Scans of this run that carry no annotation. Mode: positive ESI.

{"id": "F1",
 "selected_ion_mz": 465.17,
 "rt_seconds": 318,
 "masses": [95.0492,107.0857,109.0650,119.0856,185.0964,187.1118,189.0912,213.0916,227.1065,253.1231,267.1381,281.1177,281.1540,283.1320,295.1326,309.1484,313.1432,323.1278,327.1232,341.1389,351.1236,355.1180,355.1568,369.1327,373.1306,383.1452,383.1869,387.1455,401.1624,405.1561,415.1445,419.1746,429.1476,433.1563,447.1675,447.3448],
 "heights": [30.5,33.1,33.8,30.1,38.6,32.8,34.8,31.0,31.7,43.1,36.7,46.5,30.5,31.1,54.3,36.6,30.4,40.3,37.2,47.8,35.8,30.9,41.1,47.3,38.2,44.4,33.6,56.5,57.4,35.0,36.4,53.6,52.8,52.5,100.0,62.2]}

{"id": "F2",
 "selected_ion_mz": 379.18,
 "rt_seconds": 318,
 "masses": [157.1011,173.0964,185.0961,187.1119,197.0965,199.1118,213.0920,213.1275,215.1070,225.1287,227.1069,229.1233,241.1223,245.1178,255.1013,255.1377,257.1170,259.1318,269.1172,269.1530,273.1123,283.1324,287.1280,297.1476,301.1075,301.1439,315.1229,315.1590,319.1189,333.1330,333.1704,343.1180,343.1544,361.1279,361.1672,379.1794],
 "heights": [30.7,35.3,30.4,35.3,29.9,43.5,33.1,30.2,33.4,32.0,50.1,29.8,52.4,36.2,44.7,40.0,29.7,32.6,42.6,39.2,47.5,38.3,51.8,46.1,44.1,45.1,68.2,82.7,37.2,58.7,34.0,34.9,52.4,84.7,81.1,100.0]}

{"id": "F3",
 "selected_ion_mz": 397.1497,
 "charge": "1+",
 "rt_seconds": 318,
 "masses": [171.1170,185.0966,199.1122,203.1072,213.0921,215.1073,227.1074,229.1222,231.1018,241.1225,245.1173,255.1016,257.1164,259.0971,259.1325,273.1112,287.1268,291.1215,301.1060,301.1420,305.1373,315.1210,315.1576,319.1172,319.1534,333.1319,333.1685,337.1276,347.1115,351.1443,361.1268,361.1648,365.1229,379.1354,379.1774,397.1458],
 "heights": [20.1,20.5,20.9,20.2,25.1,23.0,29.0,22.1,27.6,21.0,29.8,20.3,20.8,27.0,25.0,38.6,31.9,27.9,34.0,21.1,22.6,28.0,29.7,34.7,23.2,44.5,27.5,20.7,21.8,29.4,33.7,25.3,21.7,45.4,20.2,100.0]}

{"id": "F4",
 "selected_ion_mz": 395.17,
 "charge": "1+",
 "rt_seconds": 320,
 "masses": [171.1171,173.0966,201.0905,203.1072,211.1122,215.1074,227.1070,229.1222,231.1022,243.1007,243.1378,253.1228,257.1169,271.1328,285.1122,285.1482,289.1074,289.1433,299.1276,303.1232,303.1591,313.1430,317.1021,317.1389,331.1180,331.1542,335.1496,341.1386,345.1351,349.1287,349.1661,359.1494,363.1511,377.1225,377.1614,395.1711],
 "heights": [23.3,25.4,26.3,23.1,25.6,35.0,22.7,33.8,22.4,25.9,28.9,26.2,33.8,46.0,24.6,38.6,23.8,26.1,39.6,26.6,23.3,50.2,26.0,42.3,29.6,65.9,26.8,24.7,24.2,30.9,33.9,57.3,27.0,34.1,64.2,100.0]}

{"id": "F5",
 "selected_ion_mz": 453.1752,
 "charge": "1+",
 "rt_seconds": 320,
 "masses": [125.0599,185.0962,189.0908,199.1131,211.1120,215.1069,218.9572,223.1132,227.1079,229.1227,241.1240,255.1011,257.1166,269.1172,283.1328,287.1277,297.1122,297.1482,311.1271,315.1230,325.1432,329.1388,339.1234,343.1172,343.1549,357.1338,361.1290,371.1485,375.1476,389.1602,403.1426,407.1766,417.1505,421.1541,435.1692,447.3492],
 "heights": [39.2,38.5,46.4,50.4,42.9,47.9,39.0,46.7,47.1,39.5,45.5,44.9,40.3,63.4,59.0,60.0,41.5,48.2,65.2,55.5,49.3,79.0,45.3,43.2,59.0,75.5,42.1,71.5,53.1,84.0,47.4,51.6,62.3,40.0,100.0,44.7]}

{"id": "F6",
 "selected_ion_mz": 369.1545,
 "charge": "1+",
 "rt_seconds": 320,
 "masses": [119.0857,133.1012,135.0805,161.0965,163.0759,173.0960,175.0754,175.1117,185.0955,189.0908,199.1114,203.1067,213.0917,217.0867,217.1226,227.1066,229.1218,231.1017,231.1377,245.1172,249.1115,259.0952,259.1330,263.1277,273.1121,277.1072,277.1386,287.1275,291.1227,301.1071,305.1380,319.1180,323.1496,333.1334,351.1447,369.1532],
 "heights": [35.5,35.8,33.0,35.7,34.5,40.4,37.9,34.7,33.6,37.9,45.5,51.6,34.6,36.7,46.1,48.9,34.4,56.2,36.7,88.0,34.1,35.5,71.0,44.1,69.9,38.6,41.9,73.3,78.6,33.4,100.0,48.1,57.6,81.8,91.6,64.5]}

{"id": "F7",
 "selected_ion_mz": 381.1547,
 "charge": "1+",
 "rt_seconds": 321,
 "masses": [119.0858,145.1015,157.1015,159.0808,171.1172,173.0963,185.0965,187.1120,201.0912,211.1117,213.1277,215.1072,225.1281,229.1225,239.1069,243.1014,243.1379,257.1174,261.1120,271.1333,275.1282,285.1122,289.1438,299.1279,303.1230,317.1386,317.1747,321.1349,331.1194,335.1500,345.1339,345.1716,349.1328,363.1450,363.1833,381.1547],
 "heights": [21.9,22.6,24.7,23.7,24.7,28.5,20.6,23.0,31.6,21.7,24.0,28.9,21.5,36.5,20.5,26.0,31.3,44.0,26.8,38.1,37.7,31.6,31.7,38.1,40.4,68.4,21.9,30.4,24.0,41.7,41.3,24.1,20.9,64.2,23.2,100.0]}

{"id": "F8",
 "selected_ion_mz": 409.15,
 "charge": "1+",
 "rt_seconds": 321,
 "masses": [157.1013,173.0963,199.1117,201.0914,211.1127,227.1072,229.1227,239.1080,241.1229,243.1014,253.1237,257.1170,267.1378,271.0976,271.1329,285.1120,285.1476,299.1276,303.1224,313.1065,313.1433,317.1387,327.1218,327.1592,331.1182,331.1547,345.1340,345.1707,349.1292,363.1444,373.1247,373.1681,377.1222,391.1341,391.1790,409.1484],
 "heights": [13.9,14.9,13.9,19.3,13.9,15.7,18.1,18.6,14.8,16.9,15.1,16.7,15.6,16.3,18.8,26.7,14.9,24.4,17.8,19.3,18.9,23.1,16.3,27.2,19.5,15.3,29.4,20.8,14.5,26.9,17.6,23.8,15.3,38.0,20.2,100.0]}

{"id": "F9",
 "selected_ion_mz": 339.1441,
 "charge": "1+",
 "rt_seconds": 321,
 "masses": [119.0856,133.1011,145.1013,157.1016,159.0807,159.1171,163.0754,171.1173,173.0963,175.0756,177.0912,187.1121,191.1064,201.0912,203.1066,205.0860,205.1223,215.1073,217.1226,219.1015,229.1223,233.1168,243.1018,247.1318,257.1172,257.1541,261.1125,275.1282,275.1640,279.1238,293.1388,303.1229,303.1595,321.1335,321.1703,339.1445],
 "heights": [30.7,28.8,35.8,32.2,31.0,37.0,30.2,30.1,39.9,28.0,28.9,48.9,32.3,47.1,28.4,27.5,33.1,63.8,27.2,41.8,37.7,51.2,46.4,42.8,40.6,34.8,71.2,73.8,32.0,38.6,57.5,54.9,39.6,100.0,47.5,93.1]}

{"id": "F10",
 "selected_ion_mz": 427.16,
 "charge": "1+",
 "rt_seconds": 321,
 "masses": [119.0857,159.0804,163.0757,173.0965,175.0756,177.0909,187.1111,199.1118,201.0912,203.1070,215.1067,225.0928,229.0864,229.1230,239.1069,243.1019,257.1173,271.0983,271.1330,275.1276,285.1119,289.1067,289.1437,299.1276,303.1227,313.1061,317.1018,317.1385,331.1174,331.1544,345.1340,349.1286,363.1450,391.1347,395.1327,409.1476],
 "heights": [50.6,53.7,49.4,69.4,52.0,51.9,55.1,63.5,71.5,49.2,71.9,54.7,53.4,65.7,48.5,65.8,90.6,70.6,80.0,54.8,99.1,80.4,51.5,56.9,99.0,63.9,50.5,69.9,100.0,51.2,94.0,95.6,96.6,74.1,68.5,92.3]}

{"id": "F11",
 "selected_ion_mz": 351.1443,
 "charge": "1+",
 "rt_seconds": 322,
 "masses": [145.1012,157.1013,159.1170,171.1169,173.0967,183.1168,185.0961,187.1120,189.0908,199.1118,201.0910,203.1068,213.0914,213.1274,217.1221,227.1072,231.1015,231.1373,241.1226,243.1381,245.1165,255.1016,259.1321,269.1184,269.1512,273.1123,287.1276,287.1638,291.1240,305.1383,315.1227,315.1584,319.1233,333.1334,333.1712,351.1442],
 "heights": [14.6,23.7,15.9,22.6,15.0,15.1,18.5,15.9,15.0,24.7,14.6,20.9,16.7,16.0,21.9,29.0,20.0,17.5,23.3,15.5,28.1,16.0,30.8,21.7,16.7,27.1,42.0,20.7,17.5,39.8,28.1,25.0,15.7,49.9,29.1,100.0]}

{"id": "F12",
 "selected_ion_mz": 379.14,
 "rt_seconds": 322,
 "masses": [157.1015,173.0963,183.1169,185.0965,187.1115,199.1119,211.1125,213.0920,213.1273,227.1077,229.1225,241.1224,245.1169,255.1021,255.1381,269.1173,269.1514,273.1128,273.1480,283.1331,287.1279,297.1481,301.1079,301.1437,315.1225,315.1587,319.1180,319.1550,333.1329,333.1705,343.1176,343.1552,347.1133,361.1282,361.1661,379.1378],
 "heights": [15.5,14.3,14.1,13.5,13.7,16.4,15.5,15.5,18.3,22.3,13.4,21.3,14.3,18.8,21.7,18.9,16.8,17.3,14.7,17.5,24.2,24.5,16.1,17.7,24.0,37.3,14.5,15.3,25.2,20.1,14.7,25.0,15.5,28.7,37.3,100.0]}

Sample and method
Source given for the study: environmental samples
MS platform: Q Exactive
Run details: material: seawater dissolved organic matter; method: C18 reverse phase, positive ESI, Q Exactive; extract: PPL solid-phase extraction, methanol elution; latitude and longitude as deposited: 34.85 N, 121.45 W
Title: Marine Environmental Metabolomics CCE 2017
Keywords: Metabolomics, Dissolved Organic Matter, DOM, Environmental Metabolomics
